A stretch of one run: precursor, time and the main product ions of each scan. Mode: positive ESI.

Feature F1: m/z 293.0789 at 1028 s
{59.050, 3}
{80.949, 11}
{90.977, 3}
{101.060, 43}
{153.037, 2}
{177.091, 3}
{191.190, 2}
{228.914, 15}
{246.925, 3}
{293.079, 100}

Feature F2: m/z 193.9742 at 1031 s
{58.066, 16}
{59.050, 34}
{60.053, 5}
{101.060, 21}
{108.962, 27}
{111.969, 16}
{121.006, 4}
{129.979, 5}
{130.017, 38}
{135.044, 59}
{141.971, 24}
{142.979, 29}
{152.948, 42}
{152.962, 6}
{170.958, 49}
{170.973, 100}

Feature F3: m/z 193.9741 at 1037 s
{58.066, 28}
{59.050, 43}
{60.053, 10}
{64.017, 4}
{82.934, 5}
{101.060, 22}
{107.960, 6}
{108.961, 35}
{111.969, 6}
{112.007, 5}
{125.140, 5}
{130.017, 51}
{135.044, 60}
{141.970, 36}
{142.979, 28}
{152.947, 42}
{170.959, 50}
{170.974, 100}

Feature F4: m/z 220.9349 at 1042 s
{59.050, 8}
{87.045, 14}
{90.977, 100}
{101.060, 4}

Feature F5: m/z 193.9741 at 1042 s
{58.066, 21}
{59.050, 40}
{60.053, 8}
{101.060, 8}
{108.962, 35}
{111.969, 6}
{130.017, 41}
{135.044, 51}
{141.971, 25}
{142.978, 20}
{147.956, 4}
{148.028, 4}
{152.947, 37}
{153.091, 4}
{169.961, 5}
{170.958, 54}
{170.973, 100}

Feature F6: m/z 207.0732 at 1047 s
{56.966, 31}
{73.066, 6}
{151.075, 11}
{162.062, 3}
{166.046, 4}
{175.052, 37}
{177.091, 3}
{184.057, 100}
{193.062, 9}
{201.091, 3}

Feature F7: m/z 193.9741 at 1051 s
{56.030, 4}
{58.066, 22}
{59.050, 44}
{60.053, 21}
{64.017, 5}
{64.927, 4}
{101.060, 28}
{107.122, 5}
{108.961, 38}
{111.969, 19}
{119.070, 4}
{129.979, 6}
{130.017, 40}
{135.044, 64}
{141.971, 26}
{142.979, 21}
{148.027, 7}
{150.960, 5}
{152.947, 45}
{170.958, 61}
{170.973, 100}

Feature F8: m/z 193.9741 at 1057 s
{58.066, 22}
{59.050, 41}
{60.053, 25}
{64.017, 8}
{73.932, 4}
{101.060, 19}
{107.960, 7}
{108.962, 33}
{111.969, 18}
{129.979, 5}
{130.017, 45}
{135.044, 65}
{141.971, 33}
{142.978, 30}
{148.027, 8}
{152.948, 50}
{166.904, 5}
{170.959, 51}
{170.974, 100}

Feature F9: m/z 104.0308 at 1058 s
{58.066, 71}
{60.082, 6}
{60.958, 22}
{61.040, 3}
{62.061, 4}
{69.034, 19}
{72.010, 4}
{73.066, 4}
{81.015, 16}
{86.061, 35}
{87.045, 100}
{90.020, 11}

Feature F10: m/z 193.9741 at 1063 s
{58.066, 14}
{59.050, 31}
{60.053, 16}
{64.017, 5}
{101.060, 24}
{107.960, 6}
{108.961, 22}
{111.969, 7}
{129.979, 4}
{130.017, 37}
{135.044, 51}
{141.971, 32}
{142.979, 33}
{148.028, 5}
{152.947, 31}
{170.959, 40}
{170.973, 100}

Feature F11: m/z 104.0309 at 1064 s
{58.066, 67}
{60.082, 6}
{60.958, 24}
{61.040, 3}
{62.061, 6}
{69.034, 20}
{72.010, 3}
{81.015, 22}
{86.061, 31}
{87.045, 100}
{90.020, 6}

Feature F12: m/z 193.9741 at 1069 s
{57.034, 5}
{58.066, 21}
{59.050, 40}
{60.053, 10}
{82.952, 4}
{101.060, 23}
{103.076, 4}
{108.962, 46}
{111.969, 8}
{129.980, 6}
{130.017, 43}
{135.044, 59}
{141.971, 33}
{142.978, 32}
{152.948, 48}
{170.958, 50}
{170.973, 100}

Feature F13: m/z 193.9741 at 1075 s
{58.066, 19}
{59.050, 37}
{60.053, 18}
{64.017, 5}
{82.934, 4}
{101.060, 25}
{108.961, 31}
{111.969, 9}
{129.979, 5}
{130.017, 46}
{135.044, 55}
{139.912, 4}
{141.971, 33}
{142.978, 27}
{148.027, 10}
{152.947, 39}
{155.974, 6}
{170.959, 51}
{170.974, 100}

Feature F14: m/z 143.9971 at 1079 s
{56.966, 11}
{60.045, 6}
{70.013, 24}
{72.082, 3}
{79.019, 100}
{80.017, 14}
{82.023, 3}
{84.960, 53}
{88.024, 46}
{89.022, 6}
{91.029, 15}
{98.061, 6}
{100.034, 6}
{102.971, 9}
{120.982, 3}

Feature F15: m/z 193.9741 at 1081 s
{58.066, 20}
{59.050, 35}
{60.053, 19}
{78.899, 5}
{82.934, 4}
{101.060, 17}
{108.962, 31}
{111.969, 5}
{112.852, 4}
{130.017, 38}
{135.044, 54}
{141.970, 24}
{142.978, 29}
{148.028, 8}
{152.947, 36}
{155.976, 5}
{170.958, 57}
{170.974, 100}

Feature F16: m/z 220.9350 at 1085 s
{59.050, 10}
{87.045, 14}
{90.977, 100}
{101.060, 4}

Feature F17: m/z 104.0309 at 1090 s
{58.066, 63}
{60.082, 4}
{60.958, 23}
{61.040, 3}
{62.061, 4}
{69.034, 17}
{72.010, 4}
{81.015, 20}
{86.061, 30}
{87.045, 100}
{90.020, 13}

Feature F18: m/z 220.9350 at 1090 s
{59.050, 11}
{87.045, 18}
{90.977, 100}
{101.060, 5}

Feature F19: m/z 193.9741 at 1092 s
{58.066, 20}
{59.050, 37}
{60.053, 17}
{65.949, 3}
{72.046, 4}
{82.934, 4}
{101.060, 25}
{108.961, 26}
{111.969, 8}
{124.978, 4}
{130.017, 31}
{135.044, 54}
{141.970, 16}
{142.978, 24}
{148.028, 5}
{152.947, 33}
{170.958, 52}
{170.973, 100}

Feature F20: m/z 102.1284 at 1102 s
{56.966, 100}
{58.066, 2}
{61.008, 2}
{61.040, 10}
{70.013, 24}
{74.097, 7}
{79.019, 88}
{85.029, 4}
{88.024, 43}
{102.128, 60}

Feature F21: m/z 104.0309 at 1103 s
{58.066, 70}
{60.082, 5}
{60.958, 21}
{62.061, 3}
{69.034, 18}
{72.010, 5}
{73.066, 3}
{81.015, 15}
{86.061, 31}
{87.045, 100}
{90.020, 4}

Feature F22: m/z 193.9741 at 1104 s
{58.066, 16}
{59.050, 31}
{60.053, 21}
{101.060, 23}
{108.962, 23}
{111.969, 8}
{119.071, 4}
{121.951, 4}
{125.964, 4}
{130.017, 33}
{135.044, 65}
{141.970, 32}
{142.978, 27}
{148.027, 7}
{152.947, 47}
{165.995, 5}
{170.959, 44}
{170.974, 100}
{179.912, 4}

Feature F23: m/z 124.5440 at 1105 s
{60.958, 23}
{72.010, 21}
{79.019, 3}
{81.015, 100}
{82.066, 7}
{84.045, 3}
{90.020, 56}

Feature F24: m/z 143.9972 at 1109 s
{56.966, 10}
{60.045, 5}
{70.013, 20}
{71.011, 3}
{72.082, 4}
{79.019, 100}
{80.017, 13}
{82.023, 3}
{84.960, 48}
{88.024, 43}
{89.022, 6}
{91.028, 17}
{98.061, 7}
{100.034, 5}
{102.971, 8}

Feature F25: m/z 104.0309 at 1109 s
{58.066, 71}
{60.082, 5}
{60.959, 24}
{61.041, 4}
{62.061, 6}
{68.050, 3}
{69.034, 20}
{73.065, 3}
{81.015, 23}
{86.061, 33}
{87.045, 100}
{90.020, 11}

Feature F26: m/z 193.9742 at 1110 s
{50.900, 4}
{58.066, 19}
{59.050, 39}
{60.053, 18}
{70.007, 4}
{101.060, 31}
{107.960, 6}
{108.961, 32}
{111.969, 8}
{119.963, 6}
{129.979, 7}
{130.017, 52}
{135.044, 72}
{135.117, 5}
{141.971, 25}
{142.979, 24}
{148.027, 7}
{152.947, 40}
{170.958, 65}
{170.973, 100}

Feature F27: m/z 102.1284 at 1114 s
{56.966, 100}
{61.008, 2}
{61.040, 9}
{70.013, 21}
{74.097, 6}
{79.019, 79}
{85.029, 3}
{88.024, 37}
{102.128, 53}

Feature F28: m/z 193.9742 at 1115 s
{55.973, 3}
{58.066, 15}
{59.050, 34}
{60.053, 15}
{64.017, 6}
{82.934, 6}
{101.060, 24}
{108.961, 30}
{111.969, 9}
{125.964, 4}
{129.979, 6}
{130.017, 35}
{135.044, 58}
{139.827, 4}
{141.971, 26}
{142.978, 21}
{147.957, 4}
{152.947, 27}
{170.959, 38}
{170.974, 100}

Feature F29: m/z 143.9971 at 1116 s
{56.966, 9}
{60.045, 5}
{70.013, 23}
{71.011, 2}
{72.081, 4}
{79.019, 100}
{80.016, 12}
{82.023, 3}
{84.960, 53}
{88.024, 35}
{89.022, 5}
{91.028, 14}
{98.061, 6}
{100.034, 6}
{102.971, 8}

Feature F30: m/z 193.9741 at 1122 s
{58.066, 28}
{59.050, 56}
{60.053, 13}
{64.017, 9}
{68.972, 5}
{101.060, 29}
{107.960, 9}
{108.962, 39}
{111.969, 12}
{112.007, 6}
{118.095, 4}
{129.979, 9}
{130.017, 50}
{135.044, 75}
{141.970, 42}
{142.978, 35}
{148.027, 10}
{152.948, 59}
{170.958, 66}
{170.973, 100}

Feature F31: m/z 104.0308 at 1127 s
{58.066, 78}
{60.082, 7}
{60.958, 25}
{62.061, 4}
{69.034, 20}
{81.015, 24}
{86.061, 30}
{87.045, 100}
{90.020, 7}

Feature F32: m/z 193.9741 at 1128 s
{58.066, 19}
{59.050, 38}
{60.053, 10}
{64.017, 6}
{82.934, 4}
{101.060, 21}
{108.961, 29}
{111.969, 8}
{125.964, 4}
{127.084, 4}
{130.017, 50}
{135.044, 48}
{141.971, 33}
{141.980, 5}
{142.979, 30}
{148.028, 6}
{152.947, 43}
{170.958, 44}
{170.973, 100}

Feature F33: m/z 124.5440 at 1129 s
{60.958, 19}
{72.010, 21}
{81.015, 100}
{82.066, 7}
{84.045, 3}
{90.020, 43}
{99.025, 2}

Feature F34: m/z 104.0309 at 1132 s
{58.066, 69}
{60.082, 6}
{60.958, 22}
{62.061, 5}
{69.034, 19}
{72.010, 4}
{73.066, 3}
{81.015, 16}
{86.061, 31}
{87.045, 100}
{90.020, 10}

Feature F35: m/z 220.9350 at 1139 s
{59.050, 11}
{87.045, 17}
{90.977, 100}
{101.060, 5}

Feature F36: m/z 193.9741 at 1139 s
{53.970, 3}
{58.066, 21}
{59.050, 32}
{60.053, 18}
{65.896, 4}
{82.934, 5}
{91.067, 4}
{101.060, 8}
{108.961, 22}
{110.145, 4}
{111.969, 9}
{117.847, 4}
{130.017, 33}
{135.044, 63}
{141.970, 17}
{142.978, 29}
{148.027, 8}
{152.947, 31}
{170.958, 45}
{170.973, 100}
{182.041, 6}

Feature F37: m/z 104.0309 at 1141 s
{58.066, 77}
{60.082, 6}
{60.958, 23}
{62.061, 2}
{69.034, 20}
{81.015, 15}
{86.061, 32}
{87.045, 100}
{90.020, 11}

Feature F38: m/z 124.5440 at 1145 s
{60.958, 23}
{72.010, 23}
{81.015, 100}
{82.066, 12}
{84.045, 5}
{90.020, 52}
{99.025, 2}

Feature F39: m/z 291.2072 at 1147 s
{82.066, 100}
{114.092, 2}
{214.123, 52}
{246.149, 24}

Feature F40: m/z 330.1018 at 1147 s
{82.066, 100}
{84.960, 4}
{90.977, 7}
{214.123, 18}
{220.935, 5}
{237.909, 5}
{249.044, 23}
{265.904, 5}
{267.054, 2}
{288.921, 2}
{298.076, 4}
{330.102, 60}

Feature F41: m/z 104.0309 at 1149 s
{58.066, 90}
{60.082, 9}
{60.958, 19}
{61.041, 4}
{62.061, 5}
{69.034, 19}
{81.015, 17}
{86.061, 34}
{87.045, 100}
{90.020, 5}

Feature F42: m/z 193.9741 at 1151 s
{58.066, 18}
{59.050, 52}
{60.053, 9}
{64.017, 5}
{74.950, 4}
{76.991, 4}
{82.934, 4}
{87.045, 4}
{101.060, 10}
{107.960, 6}
{108.961, 31}
{111.969, 21}
{112.006, 6}
{129.980, 6}
{130.017, 48}
{135.044, 71}
{141.971, 32}
{142.978, 26}
{148.027, 7}
{152.948, 46}
{170.958, 55}
{170.974, 100}

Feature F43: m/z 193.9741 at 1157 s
{58.066, 10}
{59.050, 47}
{60.053, 22}
{64.017, 6}
{101.060, 20}
{105.104, 4}
{107.961, 7}
{108.961, 31}
{111.969, 9}
{129.956, 5}
{130.017, 38}
{135.044, 56}
{141.971, 31}
{142.978, 24}
{148.028, 5}
{152.949, 38}
{152.962, 5}
{153.034, 5}
{156.959, 7}
{170.959, 30}
{170.973, 100}
{177.113, 5}
{193.973, 5}

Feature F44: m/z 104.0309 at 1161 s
{58.066, 100}
{60.082, 7}
{60.958, 20}
{61.040, 5}
{62.061, 6}
{69.034, 21}
{81.015, 17}
{86.061, 31}
{86.097, 2}
{87.045, 97}
{90.020, 10}

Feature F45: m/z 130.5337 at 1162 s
{77.999, 17}
{84.045, 4}
{87.005, 100}
{96.010, 8}
{99.014, 3}
{110.021, 4}
{113.964, 28}

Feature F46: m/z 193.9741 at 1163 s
{58.066, 22}
{59.050, 53}
{60.053, 9}
{64.017, 6}
{88.040, 4}
{88.861, 5}
{101.060, 26}
{107.960, 5}
{108.961, 38}
{111.969, 23}
{130.017, 66}
{135.044, 63}
{141.970, 38}
{142.978, 30}
{148.028, 10}
{152.947, 45}
{156.957, 8}
{165.925, 5}
{170.958, 66}
{170.973, 100}

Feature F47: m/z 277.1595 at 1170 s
{103.055, 2}
{109.065, 4}
{131.049, 24}
{135.044, 100}
{137.060, 2}
{155.070, 4}
{161.060, 99}
{199.076, 4}
{203.070, 3}
{217.050, 4}
{227.071, 11}
{231.102, 5}
{245.081, 7}
{259.097, 5}

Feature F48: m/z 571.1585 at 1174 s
{135.044, 3}
{161.060, 4}
{162.063, 2}
{277.107, 11}
{278.111, 10}
{297.074, 100}

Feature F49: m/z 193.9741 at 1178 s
{58.066, 23}
{59.050, 39}
{60.053, 21}
{64.017, 4}
{84.960, 5}
{101.060, 21}
{107.960, 7}
{108.962, 48}
{111.969, 12}
{120.102, 5}
{126.923, 5}
{129.979, 9}
{130.017, 68}
{135.044, 72}
{141.970, 26}
{142.978, 28}
{148.027, 9}
{152.948, 52}
{153.033, 7}
{170.959, 52}
{170.973, 100}

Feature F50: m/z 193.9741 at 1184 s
{58.066, 24}
{59.050, 37}
{60.053, 20}
{82.934, 5}
{101.060, 23}
{107.961, 6}
{108.961, 41}
{111.969, 11}
{129.979, 6}
{130.017, 74}
{135.044, 64}
{141.970, 35}
{142.979, 35}
{148.027, 10}
{152.947, 48}
{156.958, 5}
{170.958, 49}
{170.973, 100}
{187.118, 5}

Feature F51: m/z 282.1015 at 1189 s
{56.966, 4}
{121.065, 100}
{122.068, 30}
{123.071, 15}
{137.060, 2}
{147.081, 28}
{148.084, 17}
{149.087, 16}
{169.052, 9}
{185.097, 2}
{215.098, 3}
{217.123, 3}
{219.129, 8}
{221.048, 2}
{233.107, 3}
{243.069, 4}
{245.118, 5}
{247.123, 7}
{260.107, 7}
{264.131, 2}
{265.134, 75}
{273.096, 2}
{282.101, 61}

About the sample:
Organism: Piper methysticum
Mass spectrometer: Q Exactive
Sample: material: stem; strain: Honokane
Data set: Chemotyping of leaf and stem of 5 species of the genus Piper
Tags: piper
